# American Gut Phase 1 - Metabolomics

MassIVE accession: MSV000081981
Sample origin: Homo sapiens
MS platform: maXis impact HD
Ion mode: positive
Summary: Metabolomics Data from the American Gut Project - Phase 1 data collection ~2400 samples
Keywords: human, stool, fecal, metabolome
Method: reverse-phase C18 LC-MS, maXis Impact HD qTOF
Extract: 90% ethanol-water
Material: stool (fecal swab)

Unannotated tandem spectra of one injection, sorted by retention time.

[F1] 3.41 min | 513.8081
mass                  relative abundance
80.0557               60
89.0610               91
133.0876              100
144.0813              87
166.0937              52
177.1062              58
210.1191              66
254.1393              69
502.8037              56
505.2894              71

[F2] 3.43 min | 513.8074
mass                  relative abundance
89.0609               91
133.0865              74
144.0754              57
166.0906              43
177.1131              72
210.1165              34
232.1303              49
505.2926              100
505.7947              32
513.8075              69

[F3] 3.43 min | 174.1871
mass                  relative abundance
122.0183              9
131.9294              7
132.0028              6
133.9300              6
144.9817              8
150.9440              9
156.1766              12
159.0387              5
167.9497              15
174.1864              100

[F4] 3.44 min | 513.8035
mass                  relative abundance
87.0467               19
89.0607               100
133.0870              71
144.0752              36
177.1166              16
298.1781              17
505.3027              35
506.2885              16
511.1849              35
513.8022              28

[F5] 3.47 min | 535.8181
mass                  relative abundance
89.0606               75
133.0863              63
149.0301              24
166.0929              29
177.1130              42
188.1062              48
193.0500              100
524.8255              23
527.3052              54
527.8084              50

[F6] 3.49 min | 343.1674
mass                  relative abundance
111.0629              9
115.0564              11
173.0770              10
207.1022              8
225.0691              9
253.0553              9
266.0779              9
301.1343              11
341.2834              13
343.1662              100

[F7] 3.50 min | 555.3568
mass                  relative abundance
89.0600               23
133.0854              100
144.0784              19
177.1153              34
210.1130              20
232.1245              17
254.1481              22
265.1660              16
546.8412              16
549.3151              36

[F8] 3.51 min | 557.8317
mass                  relative abundance
89.0607               65
131.0713              23
133.0887              100
166.0922              32
177.1076              24
221.1350              22
254.1423              38
276.1588              25
549.3240              25
555.2015              23

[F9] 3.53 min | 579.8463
mass                  relative abundance
89.0612               63
133.0863              67
144.0776              67
193.0508              26
210.1161              28
563.2734              47
568.8627              25
571.3378              100
571.8346              39
579.8414              91

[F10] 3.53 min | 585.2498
mass                  relative abundance
89.0638               5
178.1188              5
194.0485              5
520.8719              5
581.5837              5
582.3256              100
582.8229              33
583.2736              6
583.3268              28
585.2528              51

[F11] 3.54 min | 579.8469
mass                  relative abundance
89.0612               28
133.0861              26
177.1162              23
188.1022              14
193.0481              38
276.1647              14
563.2732              30
571.3291              100
571.8301              22
579.8422              90

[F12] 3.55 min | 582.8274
mass                  relative abundance
89.0633               19
133.0847              40
177.1089              24
193.0510              19
254.1484              23
276.1638              24
298.1752              30
571.3245              25
579.8478              30
582.8239              100

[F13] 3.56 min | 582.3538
mass                  relative abundance
80.0527               22
89.0614               100
133.0850              95
135.0941              27
155.1017              25
177.1146              95
199.1301              25
232.1389              27
265.1680              30
571.3299              52

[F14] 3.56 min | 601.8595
mass                  relative abundance
89.0605               52
133.0858              37
177.1160              46
199.1256              16
221.1379              30
591.3776              21
593.3393              28
594.3423              16
599.2261              19
601.8624              100

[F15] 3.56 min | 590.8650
mass                  relative abundance
87.0454               26
89.0604               100
133.0903              47
144.0777              28
155.0980              19
166.0949              15
177.1138              28
265.1611              24
582.3519              34
589.3239              49

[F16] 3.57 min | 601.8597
mass                  relative abundance
89.0618               48
133.0860              45
210.1154              23
254.1413              25
265.1661              25
276.1581              21
593.3463              42
593.8425              30
599.3807              30
601.8649              100

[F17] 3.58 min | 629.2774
mass                  relative abundance
141.0932              5
280.9309              5
347.8561              5
407.1360              7
544.1530              6
589.2404              5
626.3529              66
626.8499              38
627.3514              22
629.2805              100

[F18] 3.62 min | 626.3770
mass                  relative abundance
89.0596               10
221.1393              6
245.9433              4
290.9227              4
541.0038              7
559.0233              6
622.0371              7
623.0321              100
624.0281              28
624.3681              5

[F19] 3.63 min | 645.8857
mass                  relative abundance
89.0606               72
133.0876              52
175.1030              19
177.1138              45
243.1626              19
634.8926              24
637.3746              81
643.4069              37
644.0073              80
645.8906              100

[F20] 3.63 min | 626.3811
mass                  relative abundance
89.0603               10
133.0884              7
155.1002              6
177.1123              8
245.9383              8
247.9349              7
541.0089              8
622.0267              7
623.0330              100
624.0356              27

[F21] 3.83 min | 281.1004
mass                  relative abundance
97.1031               8
121.0667              9
126.9747              7
174.0295              9
194.9952              8
195.0617              8
228.9890              5
238.8586              7
258.8831              6
281.1009              100

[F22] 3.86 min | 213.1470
mass                  relative abundance
99.0841               6
117.0309              5
123.1185              4
133.0869              5
143.9950              4
149.9404              12
151.0005              3
171.1204              5
172.9578              4
213.1457              100

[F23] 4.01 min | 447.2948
mass                  relative abundance
192.8820              4
213.0474              4
232.1693              6
364.2656              4
365.0567              4
405.0421              4
428.3212              20
429.3221              15
430.3296              5
447.2930              100

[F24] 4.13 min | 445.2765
mass                  relative abundance
121.1016              9
125.0206              8
135.0504              11
147.1191              11
168.1201              14
251.1364              9
254.9168              9
422.1978              17
428.2888              9
445.2775              100

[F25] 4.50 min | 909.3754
mass                  relative abundance
307.0186              10
386.0938              15
387.1008              11
427.2170              10
607.3394              10
763.0520              10
768.0028              10
905.4059              15
906.4105              16
909.3712              100

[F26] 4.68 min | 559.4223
mass                  relative abundance
117.0938              54
118.0886              21
175.1347              46
228.0801              22
291.2044              24
336.2157              20
346.2014              21
375.2217              21
437.1592              21
541.4033              100

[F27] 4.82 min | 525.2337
mass                  relative abundance
145.1001              7
225.1232              14
227.0258              9
403.2141              8
405.1842              13
405.2321              8
465.2127              11
523.2353              11
523.3224              8
525.2337              100

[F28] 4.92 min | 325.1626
mass                  relative abundance
95.0939               9
98.9862               8
109.1038              7
174.9922              9
181.0523              9
251.0004              15
285.2873              7
323.1569              7
323.1822              11
325.1629              100

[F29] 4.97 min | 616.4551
mass                  relative abundance
212.9151              63
245.9386              72
246.9237              51
247.9348              100
254.9266              46
265.9505              51
267.9436              51
274.9308              46
331.9620              46
616.4599              60

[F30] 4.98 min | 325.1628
mass                  relative abundance
89.0603               4
123.1188              12
178.0854              3
183.1407              5
237.1070              4
263.1603              5
291.0032              4
323.1509              6
323.1854              15
325.1644              100

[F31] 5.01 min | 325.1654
mass                  relative abundance
123.1158              22
152.0457              4
164.1550              6
183.1416              5
184.1362              4
197.0289              4
263.1610              13
265.1415              8
323.1856              14
325.1637              100

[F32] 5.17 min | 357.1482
mass                  relative abundance
111.1182              7
167.0652              9
195.1405              7
202.1651              10
214.1673              7
331.1969              7
337.2402              14
355.2346              9
355.2685              12
357.1476              100

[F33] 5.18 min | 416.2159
mass                  relative abundance
79.0440               3
111.0446              5
119.0864              100
120.0890              14
133.0655              3
135.0819              21
185.1287              3
357.1546              3
391.1409              3
404.2264              3

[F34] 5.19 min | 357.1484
mass                  relative abundance
116.0305              6
137.0559              7
168.0925              8
189.0982              6
197.0867              6
203.1541              8
332.3037              7
337.2606              8
355.2530              11
357.1506              100

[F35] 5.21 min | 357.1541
mass                  relative abundance
86.0696               36
95.0864               35
163.1501              27
210.9730              27
227.0405              30
235.1618              22
270.1960              40
313.1810              41
348.1041              24
355.2457              100

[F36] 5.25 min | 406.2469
mass                  relative abundance
80.0555               12
149.1345              100
172.1326              9
180.0804              9
189.1714              9
230.1609              8
269.1751              11
327.2329              10
329.1956              29
330.2053              14

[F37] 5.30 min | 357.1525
mass                  relative abundance
119.0859              11
135.1180              9
159.0114              10
172.0544              7
198.1052              7
199.1117              15
222.1599              9
297.1615              9
355.2631              7
357.1487              100

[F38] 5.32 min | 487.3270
mass                  relative abundance
84.0449               11
119.0838              12
153.9914              11
216.0838              11
310.0374              11
366.2085              15
426.1476              27
437.1879              17
444.1558              37
487.3223              100

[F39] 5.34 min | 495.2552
mass                  relative abundance
119.0865              13
121.1049              17
175.1436              17
176.1519              19
295.2017              19
355.2149              22
405.1657              25
435.2380              16
437.2087              14
495.2604              100

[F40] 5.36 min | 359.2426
mass                  relative abundance
142.0768              7
163.1442              8
177.0904              7
185.0992              7
221.1629              10
291.0278              7
357.1129              18
357.1501              49
357.2764              18
359.2391              100

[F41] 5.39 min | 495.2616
mass                  relative abundance
91.0570               23
141.0642              22
166.0934              20
175.1506              97
272.3274              29
375.2152              37
437.1912              24
437.2165              31
445.1395              20
495.2656              100

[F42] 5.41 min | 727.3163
mass                  relative abundance
143.0663              10
285.1847              17
344.2411              11
487.2350              13
663.3172              13
667.2991              16
723.3514              11
725.3018              18
725.3633              17
727.3220              100

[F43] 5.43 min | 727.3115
mass                  relative abundance
131.0889              11
225.1564              10
405.1608              9
413.2729              10
590.8456              10
665.3303              10
667.2925              9
675.7344              8
725.3383              28
727.3206              100

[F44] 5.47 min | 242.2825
mass                  relative abundance
85.1013               100
114.1338              65
139.0075              71
189.9753              65

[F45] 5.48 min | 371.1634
mass                  relative abundance
123.0698              9
173.1051              12
185.1317              9
209.7666              17
265.2159              9
327.1991              17
329.1851              9
369.1677              8
369.3155              8
371.1637              100

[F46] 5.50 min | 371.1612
mass                  relative abundance
143.0828              4
157.0351              6
159.0490              5
178.0841              4
251.0780              4
301.0938              4
310.1856              4
336.3199              4
358.0066              5
371.1615              100

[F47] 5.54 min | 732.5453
mass                  relative abundance
117.0916              100
234.1831              46
236.1359              32
345.1120              29
357.0227              37
463.1460              33
582.4218              27
604.2117              31
700.2901              33
732.5399              100

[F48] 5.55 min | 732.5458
mass                  relative abundance
102.0669              22
117.0926              36
123.1160              23
177.1144              25
385.1950              23
620.3372              21
711.3760              23
713.8948              27
715.4296              24
732.5363              100

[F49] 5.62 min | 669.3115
mass                  relative abundance
341.2236              11
371.1649              10
489.2426              11
547.2887              15
549.2666              17
602.3008              17
607.3105              24
609.2775              10
667.3306              53
669.3147              100

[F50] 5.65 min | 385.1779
mass                  relative abundance
131.0713              8
231.1743              5
240.9834              7
273.1914              8
296.0198              6
322.2810              6
341.2117              6
351.2990              11
369.3651              9
385.1784              100

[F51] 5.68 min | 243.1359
mass                  relative abundance
85.0976               23
202.2210              15
219.1410              21
239.0525              16
243.1350              100

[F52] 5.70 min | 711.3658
mass                  relative abundance
124.0823              11
259.0632              9
349.1743              9
365.1984              8
371.1623              100
385.1811              27
386.1849              15
387.1938              9
389.2060              10
651.3467              8

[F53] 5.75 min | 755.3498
mass                  relative abundance
253.1953              16
313.2167              26
395.2183              15
633.3154              21
693.3435              27
694.3409              18
695.3169              19
695.3574              19
753.3623              66
755.3413              100

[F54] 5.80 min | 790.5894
mass                  relative abundance
87.0428               26
117.0886              32
131.0712              29
133.0870              36
231.0925              33
455.2960              28
497.1039              30
643.2832              26
693.7967              27
790.5952              100

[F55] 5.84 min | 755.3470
mass                  relative abundance
133.0883              9
143.0911              9
145.0640              9
395.2359              10
633.3358              11
695.3125              17
696.3251              12
753.3697              45
753.4991              100
755.3504              79

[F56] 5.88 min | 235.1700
mass                  relative abundance
95.0827               5
123.0451              7
179.1083              25
188.9222              3
211.9476              3
213.9247              3
220.1381              2
223.8360              5
235.1707              100

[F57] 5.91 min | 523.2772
mass                  relative abundance
135.1198              74
147.1189              61
184.0727              84
203.1804              34
389.0283              44
403.2540              34
455.7510              50
463.2636              100
465.2482              38
484.1808              33

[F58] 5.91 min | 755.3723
mass                  relative abundance
124.0706              14
133.0892              15
145.0521              14
385.1788              18
575.2899              25
633.3196              30
635.2997              24
636.3077              18
716.9957              16
753.3698              100

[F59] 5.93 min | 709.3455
mass                  relative abundance
87.0483               8
133.0884              8
334.1093              10
514.0226              10
587.4158              14
589.3210              8
619.7001              10
648.2986              8
707.3766              11
709.3427              100

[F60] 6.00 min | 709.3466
mass                  relative abundance
177.1167              13
190.1030              12
367.2496              12
471.1935              14
529.2972              12
589.2962              13
649.3177              38
650.3304              19
705.4208              13
709.3417              100

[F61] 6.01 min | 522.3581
mass                  relative abundance
93.0686               24
125.0008              57
184.0745              69
203.1822              31
205.1925              23
275.1132              25
463.2672              53
465.2531              28
477.1755              35
522.3593              100

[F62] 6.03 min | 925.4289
mass                  relative abundance
133.0866              16
352.2488              14
385.1782              15
426.2851              13
583.2089              14
805.3873              15
866.4581              14
867.3903              19
922.0658              14
925.4365              100

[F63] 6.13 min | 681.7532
mass                  relative abundance
89.0614               42
133.0845              33
144.0784              19
177.1076              34
210.1173              25
451.2323              19
674.7688              26
679.4386              23
680.1028              34
681.7533              100

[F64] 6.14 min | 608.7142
mass                  relative abundance
85.1028               29
87.0433               27
89.0613               53
133.0871              100
177.1129              54
221.1402              32
291.2281              45
451.2315              28
606.7178              30
608.7062              83

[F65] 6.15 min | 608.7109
mass                  relative abundance
85.1025               38
89.0612               67
133.0870              100
177.1130              30
199.1273              25
210.1194              24
221.1396              23
265.1667              31
607.0494              29
608.7091              98

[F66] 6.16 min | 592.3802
mass                  relative abundance
85.1027               48
89.0606               93
133.0872              100
144.0770              31
177.1132              63
188.1040              44
232.1338              31
247.2062              30
291.2325              40
495.2584              31

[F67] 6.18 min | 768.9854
mass                  relative abundance
89.0608               31
133.0874              37
175.0975              12
177.1124              24
243.1522              17
247.2054              15
291.2327              19
766.5046              41
767.0127              38
768.9832              100

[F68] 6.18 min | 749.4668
mass                  relative abundance
89.0609               42
124.0819              12
133.0868              45
166.0920              14
177.1129              19
221.1394              18
247.2083              22
291.2341              19
746.9680              100
747.4720              80

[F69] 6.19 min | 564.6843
mass                  relative abundance
89.0606               100
127.1495              35
133.0869              64
177.1123              55
210.1187              48
221.1359              38
407.1979              38
451.2242              35
495.2588              39
564.6819              42

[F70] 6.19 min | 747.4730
mass                  relative abundance
89.0613               22
133.0871              32
177.1132              24
247.2072              10
291.2317              10
738.4585              15
744.4981              35
744.9948              32
745.4946              12
747.4713              100

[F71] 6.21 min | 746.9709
mass                  relative abundance
89.0611               29
133.0872              25
166.0908              12
177.1123              21
221.1401              10
291.2329              14
735.9781              18
744.4895              35
744.9979              29
746.9700              100

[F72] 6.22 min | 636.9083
mass                  relative abundance
87.0462               14
89.0608               42
133.0873              32
177.1150              32
199.1267              20
625.9086              13
628.3986              21
634.4310              22
634.9285              12
636.9069              100

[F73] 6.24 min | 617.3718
mass                  relative abundance
89.0606               16
133.0873              23
177.1132              13
247.9347              12
393.9670              13
475.9928              17
540.0077              20
614.8913              26
615.3967              13
617.3723              100

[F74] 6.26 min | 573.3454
mass                  relative abundance
89.0595               12
133.0856              24
155.0991              8
177.1106              6
221.1409              10
562.3513              7
562.8548              20
570.8683              13
571.3669              25
573.3463              100

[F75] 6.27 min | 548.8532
mass                  relative abundance
89.0610               77
133.0869              97
144.0781              39
165.0900              30
177.1113              44
291.2319              39
477.2640              31
540.3446              44
540.8465              41
548.8572              100

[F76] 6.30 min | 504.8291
mass                  relative abundance
85.1021               67
87.0433               34
133.0905              62
166.0880              58
243.1469              43
247.2135              42
433.7473              52
457.2829              36
496.8191              36
504.8259              100

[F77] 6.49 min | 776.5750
mass                  relative abundance
89.0584               34
113.1324              19
133.0870              39
147.0808              16
177.1103              12
262.1859              14
661.3865              12
759.5278              16
774.5108              12
776.5776              100

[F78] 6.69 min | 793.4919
mass                  relative abundance
87.0463               13
121.0670              7
283.2753              10
291.2298              13
309.2607              9
439.2755              7
736.4294              8
748.4890              12
778.5686              9
793.4993              100

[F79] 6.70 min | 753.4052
mass                  relative abundance
129.0685              15
393.2715              16
513.3215              42
573.3317              34
633.3526              37
634.3586              14
693.3781              35
751.4232              53
751.5109              34
753.4059              100

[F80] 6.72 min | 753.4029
mass                  relative abundance
159.1155              7
573.3374              13
635.3636              7
691.4054              8
693.3993              20
750.4920              12
751.4191              26
751.5199              34
751.6182              7
753.4014              100

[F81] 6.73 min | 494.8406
mass                  relative abundance
89.0619               41
99.1192               45
133.0844              32
233.2239              40
373.2772              48
375.2490              88
433.2894              35
435.2754              100
436.2888              33
493.3144              80

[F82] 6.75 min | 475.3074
mass                  relative abundance
85.1023               17
89.0591               11
157.0869              8
233.2258              8
307.1104              28
373.7122              12
374.3040              8
419.2385              17
421.2522              8
475.3106              100

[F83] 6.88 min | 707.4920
mass                  relative abundance
143.0178              3
177.1146              2
208.0553              2
422.1537              2
529.3358              2
647.4329              3
704.5074              3
705.4075              3
705.5430              2
707.4908              100

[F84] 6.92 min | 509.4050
mass                  relative abundance
89.0608               52
133.0880              58
142.9382              30
177.1128              28
255.2342              85
256.2398              19
327.2006              40
493.3676              21
507.2891              42
509.4046              100

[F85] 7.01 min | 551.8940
mass                  relative abundance
81.0391               21
133.0899              30
142.9407              51
175.1315              24
369.2543              22
526.3391              27
548.3570              54
548.5910              27
548.8531              100
549.3554              45

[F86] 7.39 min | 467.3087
mass                  relative abundance
85.1005               16
89.0591               18
117.0931              9
133.0889              17
188.0723              9
232.1347              9
351.1989              9
421.3550              9
465.3231              10
467.3081              100

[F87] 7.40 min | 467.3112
mass                  relative abundance
85.1017               8
89.0591               12
117.0939              10
148.0866              7
159.0984              12
161.0594              6
456.3135              7
464.9520              7
465.3179              12
467.3109              100

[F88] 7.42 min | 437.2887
mass                  relative abundance
84.0835               9
98.9841               81
191.1822              12
375.3032              11
377.2640              11
396.1980              10
410.7900              10
432.2483              9
435.3039              12
437.2847              100

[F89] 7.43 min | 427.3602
mass                  relative abundance
97.1070               14
139.1102              14
165.0893              14
192.1175              12
205.1234              38
307.2799              13
346.2920              14
409.3489              16
425.2862              100
427.3575              33

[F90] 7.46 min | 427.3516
mass                  relative abundance
119.0876              20
154.0074              17
165.0909              16
175.1447              15
185.1289              15
191.1107              14
215.1886              10
232.1531              10
409.3572              31
427.3530              100

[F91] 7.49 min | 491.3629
mass                  relative abundance
132.0820              6
186.1237              9
189.1122              9
283.2145              7
283.2619              100
284.2680              23
339.9931              7
454.0005              8
488.3704              11
489.3872              8

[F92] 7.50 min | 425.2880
mass                  relative abundance
94.1148               10
225.1300              4
377.3304              5
379.1306              4
406.2984              4
423.2692              6
425.2899              100

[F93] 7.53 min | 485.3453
mass                  relative abundance
117.0956              5
137.0088              4
141.0951              4
202.1092              23
203.1299              4
219.0843              3
220.1468              4
249.0797              3
482.4194              4
485.3466              100

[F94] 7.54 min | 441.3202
mass                  relative abundance
87.0414               4
179.1462              6
190.1218              6
212.0275              9
229.2185              5
307.2646              7
340.1633              8
353.3278              5
439.5017              4
441.3244              100

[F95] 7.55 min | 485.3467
mass                  relative abundance
202.0779              5
202.1103              5
204.0674              5
204.1278              6
220.1355              4
256.2579              6
347.2232              6
443.8003              6
482.4024              13
485.3469              100

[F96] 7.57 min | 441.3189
mass                  relative abundance
99.0845               6
213.1304              4
248.1715              5
261.2559              5
380.2078              9
439.2904              5
441.3195              100

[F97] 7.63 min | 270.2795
mass                  relative abundance
85.0999               2
101.0627              4
242.2604              3
270.2812              100

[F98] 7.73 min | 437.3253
mass                  relative abundance
98.9852               100
109.0955              5
116.9760              4
117.0006              9
242.2654              5
267.3192              6
273.1921              5
435.3026              10
435.3585              5
437.3229              81

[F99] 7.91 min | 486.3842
mass                  relative abundance
81.0736               11
85.1051               17
202.1056              100
289.1946              12
311.2948              61
318.2449              13
389.2373              11
483.3297              17
484.4716              13
486.3905              30

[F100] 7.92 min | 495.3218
mass                  relative abundance
98.9831               8
146.0943              15
162.9086              11
203.1081              10
260.9416              11
293.2148              12
307.1867              9
311.2934              41
435.3695              11
495.3253              100
